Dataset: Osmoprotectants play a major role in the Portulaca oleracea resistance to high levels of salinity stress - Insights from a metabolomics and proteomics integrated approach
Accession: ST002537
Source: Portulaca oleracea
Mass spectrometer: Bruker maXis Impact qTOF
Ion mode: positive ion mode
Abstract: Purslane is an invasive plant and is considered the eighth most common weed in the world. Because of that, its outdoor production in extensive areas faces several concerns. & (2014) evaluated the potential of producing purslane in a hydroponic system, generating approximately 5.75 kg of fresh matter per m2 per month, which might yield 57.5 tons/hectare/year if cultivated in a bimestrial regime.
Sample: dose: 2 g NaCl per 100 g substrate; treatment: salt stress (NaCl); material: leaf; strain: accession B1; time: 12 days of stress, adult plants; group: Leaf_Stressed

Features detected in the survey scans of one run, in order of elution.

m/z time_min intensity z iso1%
175.1 1.43 2.9e3 - -
322.1 1.45 2.9e3 - -
291.0 1.45 1.8e3 - -
361.1 1.45 1.7e3 - -
119.1 1.45 1.5e3 - -
345.1 1.46 3.0e3 - -
171.1 1.46 2.6e3 - -
287.1 1.47 2.2e3 - -
293.0 1.47 2.2e3 - -
129.0 1.47 1.4e3 - -
215.0 1.49 1.8e3 - -
341.1 1.49 1.6e3 - -
119.1 1.50 2.0e3 - -
210.1 1.50 1.7e3 - -
522.2 1.56 1.6e3 - -
343.1 1.56 2.3e3 - -
265.1 1.60 2.7e3 - -
300.1 1.60 2.1e3 - -
142.0 1.60 1.6e3 - -
305.1 1.61 2.5e3 - -
372.1 1.67 1.6e3 - -
527.2 1.69 2.1e3 - -
325.1 1.70 2.1e3 - -
522.2 1.71 2.8e3 - -
163.1 1.71 1.5e3 - -
275.1 1.73 2.9e3 - -
119.1 1.73 1.9e3 - -
479.1 1.73 1.5e3 - -
667.2 1.73 1.4e3 - -
225.1 1.75 1.4e3 - -
608.2 1.82 1.2e3 - -
622.2 1.94 2.9e3 - -
142.0 1.94 1.5e3 - -
119.1 1.99 1.6e3 - -
291.1 2.17 2.1e3 - -
119.1 2.17 1.6e3 - -
142.0 2.25 1.9e3 - -
119.1 2.30 1.5e3 - -
119.1 2.37 1.4e3 - -
177.0 2.38 1.2e3 - -
225.1 2.47 1.3e3 - -
231.0 2.49 3.2e3 - -
216.0 2.49 1.9e3 - -
535.9 2.49 1.6e3 - -
395.0 2.51 1.7e3 - -
615.0 2.52 2.2e3 - -
211.1 2.53 2.6e3 - -
631.0 2.54 2.6e3 - -
292.0 2.55 1.8e3 - -
385.1 2.55 2.6e3 - -
441.0 2.55 2.6e3 - -
404.0 2.55 1.9e3 - -
647.0 2.56 2.1e3 - -
115.0 2.56 1.2e3 - -
630.0 2.57 2.3e3 - -
158.0 2.58 2.1e3 - -
119.1 2.62 1.6e3 - -
155.1 2.64 3.0e3 - -
91.1 2.65 1.5e3 - -
358.1 2.69 2.4e3 - -
431.0 2.74 2.6e3 - -
243.0 2.74 1.9e3 - -
142.0 2.75 1.3e3 - -
225.1 2.77 1.5e3 - -
169.0 2.78 2.8e3 - -
119.1 2.88 1.7e3 - -
103.1 2.96 2.4e3 - -
203.0 2.97 1.2e3 - -
142.0 3.05 1.6e3 - -
119.1 3.09 2.0e3 - -
203.0 3.10 1.3e3 - -
159.0 3.13 1.1e3 - -
119.1 3.26 2.0e3 - -
285.3 3.28 1.1e3 - -
142.0 3.29 1.6e3 - -
203.0 3.33 1.3e3 - -
132.1 3.34 1.6e3 - -
225.1 3.41 1.1e3 - -
142.0 3.46 1.6e3 - -
142.0 3.55 1.8e3 - -
159.0 3.56 1.1e3 - -
132.1 3.61 1.9e3 - -
91.1 3.62 2.2e3 - -
119.1 3.65 2.0e3 - -
203.0 3.74 1.3e3 - -
149.0 3.78 1.8e3 - -
622.2 3.79 1.7e3 - -
142.0 3.79 1.5e3 - -
346.1 3.83 1.3e3 - -
225.1 3.90 1.2e3 - -
203.0 3.90 1.7e3 - -
142.0 3.90 1.6e3 - -
119.1 3.91 1.6e3 - -
165.1 3.96 2.7e3 - -
182.1 3.99 2.3e3 - -
136.1 3.99 1.9e3 - -
119.1 3.99 1.4e3 - -
261.1 4.02 2.3e3 - -
285.3 4.04 1.2e3 - -
225.1 4.04 1.1e3 - -
149.0 4.05 1.2e3 - -
142.0 4.12 2.0e3 - -
119.1 4.24 1.3e3 - -
149.0 4.27 1.9e3 - -
119.1 4.33 1.6e3 - -
152.1 4.35 1.5e3 - -
159.0 4.36 1.2e3 - -
142.0 4.39 1.2e3 - -
225.1 4.41 1.9e3 - -
119.1 4.47 1.7e3 - -
142.0 4.48 1.3e3 - -
149.0 4.60 2.3e3 - -
142.0 4.64 1.3e3 - -
119.1 4.74 2.6e3 - -
165.1 4.77 1.4e3 - -
428.0 4.86 1.6e3 - -
123.1 4.87 2.2e3 - -
102.1 4.87 2.4e3 - -
142.0 4.88 1.1e3 - -
149.0 4.89 1.6e3 - -
650.2 4.91 2.8e3 - -
613.2 5.00 1.7e3 - -
149.0 5.00 1.4e3 - -
307.1 5.02 2.2e3 - -
149.0 5.04 1.7e3 - -
203.1 5.05 1.3e3 - -
365.1 5.07 1.8e3 - -
195.1 5.08 1.3e3 - -
301.1 5.12 2.5e3 - -
119.1 5.12 1.6e3 - -
537.1 5.13 2.7e3 - -
782.3 5.13 2.5e3 - -
102.1 5.18 1.1e3 - -
152.1 5.21 1.9e3 - -
650.2 5.23 2.2e3 - -
119.1 5.27 1.4e3 - -
136.1 5.31 1.8e3 - -
669.2 5.36 1.4e3 - -
149.0 5.37 1.9e3 - -
459.2 5.39 1.4e3 - -
195.1 5.41 2.2e3 - -
275.1 5.42 1.5e3 - -
782.3 5.45 1.7e3 - -
119.1 5.48 1.7e3 - -
225.1 5.51 2.1e3 - -
88.1 5.53 1.6e3 - -
102.1 5.55 1.4e3 - -
149.0 5.57 2.3e3 - -
119.1 5.59 1.8e3 - -
311.1 5.62 1.8e3 - -
205.6 5.62 2.3e3 - -
130.0 5.62 2.0e3 - -
348.1 5.62 1.8e3 - -
271.1 5.62 1.7e3 - -
228.6 5.62 1.7e3 - -
119.1 5.65 1.3e3 - -
252.2 5.68 1.6e3 - -
669.2 5.68 1.2e3 - -
102.1 5.72 1.8e3 - -
229.1 5.77 2.2e3 - -
282.2 5.77 2.4e3 - -
163.1 5.77 2.1e3 - -
145.0 5.78 2.1e3 - -
303.1 5.78 1.5e3 - -
102.1 5.81 1.9e3 - -
195.1 5.87 2.5e3 - -
102.1 5.90 1.4e3 - -
222.1 5.92 1.9e3 - -
119.1 5.95 1.9e3 - -
182.1 5.97 1.8e3 - -
151.1 5.98 2.3e3 - -
149.0 6.02 2.2e3 - -
127.1 6.06 1.8e3 - -
436.1 6.08 1.6e3 - -
208.1 6.12 2.3e3 - -
105.0 6.16 1.3e3 - -
458.2 6.19 3.0e3 - -
326.2 6.20 1.9e3 - -
464.1 6.24 2.7e3 - -
119.1 6.26 1.6e3 - -
137.1 6.26 1.5e3 - -
288.1 6.27 2.2e3 - -
184.1 6.27 1.7e3 - -
225.1 6.28 1.4e3 - -
87.0 6.29 1.3e3 - -
195.1 6.36 2.8e3 - -
377.1 6.36 1.8e3 - -
337.1 6.36 1.5e3 - -
501.2 6.38 2.5e3 - -
315.1 6.39 1.6e3 - -
385.1 6.40 1.4e3 - -
301.1 6.41 2.4e3 - -
644.2 6.43 1.9e3 - -
660.1 6.43 1.4e3 - -
620.2 6.44 3.0e3 1 50
654.2 6.44 2.5e3 - -
285.3 6.44 1.1e3 - -
565.2 6.44 2.4e3 - -
350.1 6.44 1.5e3 - -
371.1 6.51 1.6e3 - -
336.1 6.52 2.7e3 - -
225.1 6.52 1.8e3 - -
370.0 6.53 2.5e3 - -
203.1 6.54 2.5e3 - -
119.1 6.54 2.6e3 - -
91.1 6.54 2.5e3 - -
195.1 6.54 1.3e3 - -
502.1 6.55 2.0e3 - -
652.7 6.55 2.0e3 - -
494.2 6.55 2.0e3 - -
197.1 6.55 1.6e3 - -
966.4 6.55 1.5e3 - -
325.1 6.55 2.4e3 - -
172.1 6.55 1.7e3 - -
85.0 6.55 1.4e3 - -
366.1 6.55 1.2e3 - -
1003.3 6.56 2.3e3 - -
252.2 6.59 2.7e3 - -
147.0 6.61 1.8e3 - -
348.1 6.62 1.7e3 - -
87.0 6.63 1.3e3 - -
390.1 6.64 2.3e3 - -
395.1 6.65 1.8e3 - -
373.1 6.65 1.9e3 - -
105.0 6.65 1.1e3 - -
87.0 6.71 1.5e3 - -
149.0 6.71 1.8e3 - -
225.1 6.79 1.7e3 - -
105.0 6.79 1.3e3 - -
474.2 6.82 3.2e3 - -
434.1 6.82 1.7e3 - -
221.1 6.84 1.9e3 - -
324.1 6.87 2.3e3 - -
360.1 6.87 2.1e3 - -
147.0 6.90 3.1e3 - -
321.1 6.90 2.7e3 - -
307.2 6.91 2.1e3 - -
361.1 6.91 1.5e3 - -
543.2 6.92 1.5e3 - -
144.1 6.94 2.6e3 - -
227.1 6.94 1.8e3 - -
192.1 6.94 1.9e3 - -
225.1 6.94 1.7e3 - -
170.1 6.95 1.7e3 - -
132.1 6.95 1.9e3 - -
209.1 6.96 1.7e3 - -
87.0 6.96 1.6e3 - -
119.1 6.97 1.9e3 - -
163.0 7.00 2.1e3 - -
105.0 7.01 1.5e3 - -
345.1 7.02 3.1e3 - -
375.1 7.02 3.1e3 - -
433.1 7.02 2.3e3 - -
163.1 7.02 2.1e3 - -
623.2 7.02 1.4e3 - -
221.1 7.02 1.3e3 - -
265.1 7.02 2.7e3 - -
346.1 7.02 2.4e3 - -
145.0 7.03 2.2e3 - -
225.1 7.04 1.5e3 - -
227.2 7.05 1.3e3 - -
324.1 7.06 2.8e3 - -
368.1 7.07 2.2e3 - -
119.1 7.07 1.8e3 - -
572.2 7.07 1.7e3 - -
403.2 7.09 2.0e3 - -
844.3 7.10 1.6e3 - -
179.0 7.12 1.5e3 - -
225.1 7.12 2.2e3 - -
978.4 7.16 2.2e3 - -
492.2 7.16 2.1e3 - -
961.3 7.16 1.4e3 - -
815.3 7.17 2.8e3 - -
195.1 7.18 2.6e3 - -
491.2 7.19 2.2e3 - -
832.3 7.19 1.4e3 - -
357.1 7.19 1.3e3 - -
223.1 7.20 1.9e3 - -
195.1 7.20 2.1e3 - -
177.1 7.21 1.9e3 - -
105.0 7.22 1.8e3 - -
379.1 7.26 3.1e3 - -
348.2 7.26 1.9e3 - -
119.1 7.30 1.3e3 - -
195.1 7.31 1.5e3 - -
425.1 7.36 1.7e3 - -
304.1 7.37 2.8e3 - -
177.1 7.37 2.2e3 - -
243.1 7.38 1.8e3 - -
463.2 7.38 1.3e3 - -
360.1 7.40 1.6e3 - -
223.1 7.42 3.1e3 - -
439.2 7.43 2.3e3 - -
219.1 7.43 1.8e3 - -
193.1 7.43 1.7e3 - -
191.1 7.43 2.1e3 - -
377.1 7.45 1.1e3 - -
130.2 7.45 1.7e3 - -
355.1 7.46 2.5e3 - -
105.0 7.46 1.2e3 - -
344.2 7.47 2.6e3 - -
225.1 7.48 1.6e3 - -
411.2 7.50 2.3e3 - -
406.2 7.50 2.1e3 - -
335.1 7.51 1.6e3 - -
305.1 7.55 2.2e3 - -
721.2 7.55 2.0e3 - -
388.1 7.56 3.1e3 - -
119.1 7.56 1.6e3 - -
211.1 7.56 2.1e3 - -
427.1 7.58 1.5e3 - -
210.1 7.58 1.4e3 - -
225.1 7.62 1.7e3 - -
682.2 7.63 2.0e3 - -
325.1 7.65 1.7e3 - -
427.1 7.65 1.4e3 - -
374.1 7.67 1.3e3 - -
406.2 7.70 2.1e3 - -
504.2 7.70 1.3e3 - -
411.2 7.70 2.1e3 - -
193.2 7.70 2.0e3 - -
180.1 7.70 1.7e3 - -
212.1 7.70 1.6e3 - -
735.2 7.70 1.4e3 - -
371.2 7.71 2.0e3 - -
990.3 7.71 1.8e3 - -
584.3 7.72 2.1e3 - -
388.3 7.72 1.5e3 - -
153.1 7.74 2.5e3 - -
459.2 7.75 1.7e3 - -
96.5 7.75 1.6e3 - -
207.1 7.76 2.2e3 - -
404.2 7.77 2.4e3 - -
1004.3 7.77 1.8e3 - -
189.1 7.77 1.6e3 - -
291.2 7.78 1.9e3 - -
828.3 7.78 2.9e3 - -
307.1 7.78 1.9e3 - -
191.1 7.78 1.4e3 - -
181.0 7.80 2.2e3 - -
153.1 7.85 1.9e3 - -
404.2 7.86 1.8e3 - -
87.0 7.88 2.1e3 - -
339.1 7.88 1.6e3 - -
409.2 7.90 2.3e3 - -
387.2 7.90 1.7e3 - -
207.1 7.90 2.8e3 - -
195.1 7.92 1.3e3 - -
667.2 7.97 2.4e3 - -
237.1 7.97 2.3e3 - -
504.1 7.98 2.4e3 - -
434.2 7.98 1.9e3 - -
335.1 8.00 1.9e3 - -
370.2 8.00 2.2e3 - -
375.1 8.01 2.1e3 - -
189.1 8.03 2.1e3 - -
191.1 8.04 2.2e3 - -
227.2 8.04 1.5e3 - -
209.2 8.04 2.7e3 - -
177.1 8.05 2.5e3 - -
105.0 8.05 1.5e3 - -
411.2 8.06 2.9e3 - -
119.1 8.07 1.6e3 - -
410.2 8.09 1.8e3 - -
415.1 8.09 1.6e3 - -
137.1 8.11 1.6e3 - -
1004.3 8.12 2.1e3 - -
476.3 8.14 1.3e3 - -
103.1 8.14 2.2e3 - -
641.2 8.22 1.4e3 - -
255.1 8.23 1.7e3 - -
412.2 8.25 2.8e3 - -
269.1 8.27 1.6e3 - -
105.0 8.29 1.7e3 - -
197.1 8.30 2.0e3 - -
225.1 8.31 1.7e3 - -
96.0 8.31 1.3e3 - -
308.1 8.32 1.7e3 - -
273.1 8.34 2.1e3 - -
269.1 8.35 1.9e3 - -
325.1 8.36 2.2e3 - -
251.1 8.37 2.1e3 - -
195.1 8.37 2.9e3 - -
207.1 8.38 2.6e3 - -
807.3 8.38 1.8e3 - -
355.2 8.39 1.8e3 - -
367.2 8.39 1.6e3 - -
384.2 8.39 2.5e3 - -
387.2 8.40 2.5e3 - -
135.1 8.40 2.4e3 - -
974.3 8.41 2.7e3 1 65
504.2 8.42 1.8e3 - -
147.0 8.42 1.6e3 - -
501.2 8.43 2.7e3 - -
225.1 8.44 3.0e3 - -
105.0 8.44 1.7e3 - -
237.1 8.45 1.8e3 - -
219.1 8.46 1.5e3 - -
610.3 8.51 1.3e3 - -
238.0 8.54 1.5e3 - -
